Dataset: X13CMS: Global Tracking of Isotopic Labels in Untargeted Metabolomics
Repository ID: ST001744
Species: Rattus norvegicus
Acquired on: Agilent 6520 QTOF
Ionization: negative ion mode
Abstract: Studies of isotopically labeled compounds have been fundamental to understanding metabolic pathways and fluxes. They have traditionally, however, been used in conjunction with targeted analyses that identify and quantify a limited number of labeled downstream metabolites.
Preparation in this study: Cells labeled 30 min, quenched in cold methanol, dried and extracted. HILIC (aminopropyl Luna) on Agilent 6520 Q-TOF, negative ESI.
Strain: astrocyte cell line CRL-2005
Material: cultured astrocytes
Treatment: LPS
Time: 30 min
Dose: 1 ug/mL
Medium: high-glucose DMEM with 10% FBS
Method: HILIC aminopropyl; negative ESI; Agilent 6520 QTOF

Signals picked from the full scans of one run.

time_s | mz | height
1086 | 1013.908 | 3.0e3
1086 | 1164.888 | 2.5e3
1086 | 944.429 | 2.3e3
1087 | 860.928 | 4.4e3
1087 | 901.923 | 4.2e3
1087 | 702.857 | 4.0e3
1087 | 760.938 | 3.9e3
1087 | 873.448 | 2.9e3
1087 | 820.428 | 2.8e3
1087 | 1241.908 | 2.8e3
1087 | 1289.885 | 2.5e3
1087 | 1329.872 | 2.4e3
1087 | 1235.879 | 2.4e3
1088 | 807.920 | 4.4e3
1088 | 529.985 | 4.4e3
1088 | 971.922 | 4.1e3
1088 | 737.914 | 3.3e3
1088 | 1147.913 | 2.9e3
1088 | 926.923 | 2.5e3
1088 | 1001.903 | 2.5e3
1088 | 877.884 | 2.5e3
1088 | 1125.927 | 2.3e3
1089 | 806.904 | 8.2e3
1089 | 889.916 | 4.8e3
1089 | 842.944 | 3.7e3
1089 | 761.945 | 3.5e3
1089 | 505.994 | 3.0e3
1089 | 867.938 | 2.9e3
1089 | 916.944 | 2.6e3
1089 | 1041.889 | 2.4e3
1089 | 731.954 | 2.4e3
1089 | 1405.865 | 2.3e3
1089 | 1071.882 | 2.3e3
1089 | 1382.876 | 2.3e3
1090 | 586.015 | 6.3e3
1090 | 961.989 | 3.5e3
1090 | 861.432 | 2.8e3
1090 | 825.969 | 2.7e3
1090 | 1265.889 | 2.5e3
1090 | 1229.883 | 2.5e3
1090 | 959.884 | 2.4e3
1090 | 1165.881 | 2.3e3
1090 | 1041.877 | 2.3e3
1091 | 890.905 | 7.7e3
1091 | 778.925 | 4.1e3
1091 | 848.904 | 3.4e3
1091 | 930.904 | 3.1e3
1091 | 834.937 | 2.7e3
1091 | 857.977 | 2.7e3
1091 | 1195.881 | 2.7e3
1091 | 1113.899 | 2.5e3
1091 | 561.966 | 2.5e3
1091 | 1056.904 | 2.3e3
1092 | 484.979 | 3.5e3
1092 | 915.954 | 3.4e3
1092 | 918.891 | 2.4e3
1092 | 890.416 | 2.4e3
1092 | 1082.885 | 2.4e3
1092 | 974.904 | 2.4e3
1092 | 750.441 | 2.4e3
1093 | 888.906 | 6.5e3
1093 | 670.943 | 3.5e3
1093 | 892.901 | 3.0e3
1093 | 821.970 | 3.0e3
1093 | 973.922 | 2.9e3
1093 | 883.948 | 2.8e3
1093 | 1055.916 | 2.7e3
1093 | 895.955 | 2.6e3
1093 | 1048.933 | 2.4e3
1093 | 902.434 | 2.4e3
1093 | 703.926 | 2.4e3
1093 | 1013.413 | 2.4e3
1093 | 836.899 | 2.3e3
1094 | 586.005 | 6.8e3
1094 | 611.990 | 4.8e3
1094 | 342.931 | 4.2e3
1094 | 1030.877 | 3.6e3
1094 | 809.931 | 3.4e3
1094 | 421.943 | 3.2e3
1094 | 1112.874 | 3.1e3
1094 | 767.905 | 2.9e3
1094 | 946.874 | 2.6e3
1094 | 1043.929 | 2.5e3
1094 | 985.962 | 2.5e3
1094 | 1277.863 | 2.4e3
1094 | 820.429 | 2.3e3
1095 | 724.902 | 9.6e3
1095 | 948.869 | 4.3e3
1095 | 669.983 | 3.7e3
1095 | 752.947 | 3.4e3
1095 | 919.894 | 2.6e3
1095 | 1029.887 | 2.3e3
1096 | 749.991 | 6.8e3
1096 | 708.929 | 3.1e3
1096 | 795.884 | 2.3e3
1097 | 726.902 | 1.1e4
1097 | 503.943 | 4.1e3
1097 | 727.939 | 3.7e3
1097 | 588.940 | 3.7e3
1097 | 739.971 | 3.3e3
1097 | 1028.866 | 2.5e3
1097 | 1113.885 | 2.5e3
1097 | 1031.899 | 2.5e3
1097 | 1195.870 | 2.5e3
1098 | 866.865 | 4.8e3
1098 | 402.975 | 3.8e3
1098 | 657.991 | 3.2e3
1098 | 1024.908 | 2.2e3
1098 | 808.904 | 9.5e3
1098 | 668.000 | 7.9e3
1098 | 810.904 | 3.5e3
1098 | 821.949 | 3.0e3
1098 | 849.906 | 3.0e3
1098 | 339.939 | 3.0e3
1098 | 777.913 | 2.6e3
1098 | 818.904 | 2.4e3
1098 | 283.977 | 2.4e3
1098 | 985.944 | 2.3e3
1098 | 844.903 | 2.2e3
1099 | 117.975 | 7.6e3
1099 | 784.862 | 5.9e3
1099 | 1018.964 | 5.0e3
1099 | 506.938 | 3.5e3
1099 | 949.915 | 2.6e3
1099 | 575.986 | 2.4e3
1099 | 1065.891 | 2.2e3
1100 | 215.038 | 5.1e3
1100 | 782.862 | 4.5e3
1100 | 320.970 | 4.4e3
1100 | 424.933 | 3.6e3
1100 | 645.963 | 3.1e3
1100 | 775.971 | 3.1e3
1100 | 915.943 | 3.0e3
1100 | 916.932 | 2.3e3
1100 | 997.934 | 2.3e3
1101 | 644.901 | 9.3e3
1101 | 725.947 | 4.6e3
1101 | 879.998 | 4.4e3
1101 | 798.973 | 3.0e3
1101 | 761.928 | 2.8e3
1101 | 843.917 | 2.8e3
1101 | 985.917 | 2.4e3
1102 | 642.899 | 9.0e3
1102 | 564.896 | 3.6e3
1102 | 865.910 | 2.7e3
1102 | 707.966 | 2.5e3
1102 | 1136.882 | 2.5e3
1102 | 814.943 | 2.2e3
1103 | 506.005 | 4.7e3
1103 | 728.902 | 4.0e3
1103 | 739.956 | 3.4e3
1103 | 1031.883 | 2.3e3
1104 | 646.901 | 3.5e3
1104 | 891.928 | 3.2e3
1105 | 560.898 | 8.7e3
1105 | 586.013 | 8.6e3
1105 | 643.960 | 4.0e3
1105 | 703.920 | 2.9e3
1105 | 575.974 | 2.8e3
1106 | 856.969 | 4.8e3
1106 | 787.982 | 4.3e3
1106 | 752.933 | 2.7e3
1107 | 668.010 | 8.3e3
1107 | 669.983 | 3.6e3
1107 | 864.865 | 3.5e3
1107 | 785.913 | 3.1e3
1107 | 949.898 | 2.7e3
1107 | 1078.906 | 2.6e3
1107 | 925.887 | 2.4e3
1107 | 1042.971 | 2.4e3
1108 | 730.038 | 7.3e3
1108 | 506.011 | 4.3e3
1108 | 786.865 | 3.5e3
1108 | 657.968 | 3.4e3
1108 | 833.944 | 3.0e3
1108 | 868.880 | 2.9e3
1108 | 775.934 | 2.6e3
1108 | 950.874 | 2.5e3
1109 | 623.995 | 7.0e3
1109 | 727.948 | 3.6e3
1109 | 845.953 | 3.5e3
1109 | 927.931 | 2.6e3
1109 | 1020.920 | 2.4e3
1110 | 821.928 | 3.4e3
1110 | 625.989 | 2.9e3
1110 | 927.945 | 2.8e3
1110 | 601.027 | 2.4e3
1110 | 834.923 | 2.4e3
1111 | 648.039 | 9.6e3
1111 | 518.010 | 5.4e3
1111 | 669.992 | 3.4e3
1111 | 751.961 | 3.0e3
1111 | 879.955 | 3.0e3
1111 | 946.866 | 2.4e3
1112 | 702.859 | 6.2e3
1112 | 704.860 | 3.6e3
1112 | 765.936 | 3.1e3
1112 | 869.957 | 2.9e3
1112 | 767.895 | 2.3e3
1112 | 1032.856 | 2.2e3
1113 | 700.859 | 4.8e3
1113 | 599.991 | 4.8e3
1113 | 645.962 | 3.5e3
1113 | 119.972 | 3.0e3
1113 | 707.975 | 2.8e3
1113 | 798.955 | 2.6e3
1113 | 480.896 | 7.2e3
1113 | 705.994 | 6.4e3
1113 | 812.017 | 3.6e3
1113 | 765.946 | 3.2e3
1113 | 823.908 | 2.9e3
1113 | 657.942 | 2.9e3
1113 | 847.924 | 2.5e3
1113 | 905.904 | 2.3e3
1114 | 562.898 | 8.4e3
1114 | 459.992 | 8.1e3
1114 | 681.981 | 4.6e3
1114 | 635.017 | 3.8e3
1114 | 379.988 | 3.4e3
1114 | 683.947 | 3.2e3
1114 | 575.981 | 2.9e3
1115 | 504.015 | 9.7e3
1115 | 645.955 | 3.4e3
1115 | 563.968 | 3.3e3
1115 | 727.938 | 3.3e3
1115 | 821.913 | 3.2e3
1115 | 157.029 | 3.0e3
1115 | 411.976 | 3.0e3
1115 | 903.911 | 2.8e3
1116 | 424.011 | 4.6e3
1116 | 760.821 | 3.7e3
1116 | 799.885 | 2.8e3
1116 | 260.008 | 2.7e3
1116 | 843.888 | 2.6e3
1116 | 701.909 | 2.5e3
1117 | 436.019 | 8.0e3
1117 | 354.018 | 7.5e3
1117 | 774.972 | 4.8e3
1117 | 517.949 | 4.1e3
1117 | 342.010 | 3.9e3
1117 | 659.914 | 3.1e3
1117 | 703.909 | 3.1e3
1117 | 785.908 | 3.1e3
1117 | 761.878 | 3.1e3
1117 | 717.884 | 2.8e3
1117 | 335.035 | 2.8e3
1117 | 809.918 | 2.6e3
1117 | 676.818 | 2.6e3
1117 | 567.017 | 2.6e3
1117 | 260.927 | 2.5e3
1117 | 758.820 | 2.5e3
1118 | 377.991 | 8.9e3
1118 | 541.994 | 7.1e3
1118 | 435.949 | 4.5e3
1118 | 787.972 | 3.8e3
1118 | 635.030 | 3.4e3
1118 | 914.920 | 3.2e3
1118 | 493.977 | 2.6e3
1118 | 649.010 | 2.5e3
1118 | 905.895 | 2.4e3
1119 | 272.016 | 5.2e3
1119 | 611.057 | 5.0e3
1119 | 599.950 | 4.8e3
1119 | 283.053 | 4.6e3
1119 | 561.973 | 4.5e3
1119 | 763.958 | 3.9e3
1119 | 601.954 | 3.6e3
1119 | 403.030 | 3.0e3
1119 | 543.993 | 2.9e3
1119 | 842.821 | 2.6e3
1119 | 938.914 | 2.4e3
1120 | 396.893 | 8.0e3
1120 | 625.052 | 2.8e3
1120 | 253.035 | 2.5e3
1120 | 752.907 | 2.4e3
1120 | 156.967 | 2.3e3
1121 | 398.891 | 8.1e3
1121 | 588.003 | 3.6e3
1121 | 417.037 | 3.5e3
1121 | 738.980 | 3.0e3
1121 | 588.943 | 2.6e3
1121 | 970.888 | 2.4e3
1121 | 329.974 | 2.4e3
1122 | 478.895 | 7.2e3
1122 | 518.019 | 5.8e3
1122 | 318.885 | 4.4e3
1122 | 214.010 | 4.2e3
1122 | 481.969 | 4.0e3
1122 | 456.850 | 3.6e3
1122 | 680.814 | 3.1e3
1122 | 741.913 | 3.0e3
1122 | 758.827 | 2.9e3
1122 | 762.837 | 2.8e3
1122 | 912.920 | 2.6e3
1123 | 238.029 | 1.0e4
1123 | 538.853 | 4.8e3
1123 | 461.068 | 4.2e3
1123 | 618.855 | 4.1e3
1123 | 543.055 | 3.2e3
1123 | 728.892 | 3.2e3
1123 | 621.922 | 3.0e3
1123 | 659.900 | 2.9e3
1124 | 620.856 | 5.1e3
1124 | 749.986 | 4.4e3
1124 | 400.889 | 3.2e3
1124 | 499.041 | 2.7e3
1124 | 785.896 | 2.7e3
1124 | 821.893 | 2.7e3
1124 | 669.091 | 2.6e3
1124 | 707.062 | 2.6e3
1124 | 693.847 | 2.3e3
1125 | 678.814 | 4.1e3
1125 | 519.953 | 3.0e3
1125 | 741.901 | 3.0e3
1125 | 622.857 | 2.8e3
1125 | 192.066 | 2.6e3
1125 | 575.977 | 2.6e3
1126 | 174.930 | 4.8e3
1126 | 681.967 | 4.2e3
1126 | 587.092 | 3.9e3
1126 | 536.854 | 3.8e3
1126 | 575.906 | 3.1e3
1126 | 519.955 | 2.9e3
1126 | 823.893 | 2.9e3
1126 | 868.855 | 2.3e3
1126 | 238.967 | 2.3e3
1127 | 340.013 | 1.1e4
1127 | 341.092 | 4.9e3
1127 | 482.896 | 2.8e3
1127 | 810.879 | 2.4e3
1127 | 654.771 | 2.4e3
1127 | 656.770 | 2.3e3
1128 | 423.092 | 4.9e3
1128 | 234.885 | 4.9e3
1128 | 170.042 | 4.6e3
1128 | 495.052 | 3.1e3
1128 | 372.849 | 3.0e3
1128 | 413.052 | 2.9e3
1128 | 297.065 | 2.9e3
1128 | 211.063 | 2.7e3
1128 | 717.862 | 2.7e3
1128 | 505.093 | 5.0e3
1128 | 379.067 | 3.8e3
1128 | 437.026 | 2.9e3
1128 | 454.852 | 2.6e3
1128 | 331.053 | 2.6e3
1128 | 765.925 | 2.5e3
1128 | 239.074 | 2.5e3
1128 | 355.023 | 2.3e3
1129 | 342.929 | 3.4e3
1129 | 564.906 | 2.8e3
1129 | 621.915 | 2.5e3
1129 | 679.879 | 2.5e3
1129 | 798.905 | 2.3e3
1130 | 437.947 | 3.4e3
1130 | 596.811 | 3.3e3
1130 | 619.928 | 2.9e3
1130 | 797.862 | 2.6e3
1131 | 292.844 | 6.6e3
1131 | 355.943 | 3.3e3
1131 | 621.924 | 2.8e3
1131 | 537.930 | 2.6e3
1131 | 736.780 | 2.5e3
1131 | 539.927 | 2.5e3
1131 | 413.901 | 2.4e3
1132 | 455.930 | 2.7e3
1132 | 635.860 | 2.7e3
1132 | 854.950 | 2.3e3
1133 | 295.988 | 6.9e3
1133 | 397.971 | 5.6e3
1133 | 315.968 | 4.2e3
1133 | 374.847 | 3.5e3
1133 | 693.834 | 2.4e3
1134 | 176.927 | 3.7e3
1134 | 799.858 | 3.0e3
1134 | 540.854 | 2.5e3
1134 | 493.906 | 2.3e3
1135 | 290.846 | 5.2e3
1135 | 479.973 | 5.1e3
1135 | 457.926 | 2.7e3
1135 | 763.910 | 2.4e3
1135 | 866.847 | 2.3e3
1135 | 656.777 | 2.2e3
1136 | 495.904 | 2.4e3
1137 | 229.077 | 4.2e3
1137 | 399.968 | 4.1e3
1137 | 692.958 | 3.2e3
1137 | 575.901 | 2.9e3
1137 | 297.985 | 2.8e3
1137 | 514.808 | 2.5e3
1137 | 739.883 | 2.5e3
1137 | 788.878 | 2.3e3
1138 | 353.946 | 4.8e3
1138 | 741.884 | 2.3e3
1139 | 261.060 | 5.7e3
1139 | 186.037 | 4.2e3
1139 | 317.966 | 3.3e3
1139 | 705.965 | 3.2e3
1139 | 750.921 | 3.1e3
1139 | 424.968 | 2.9e3
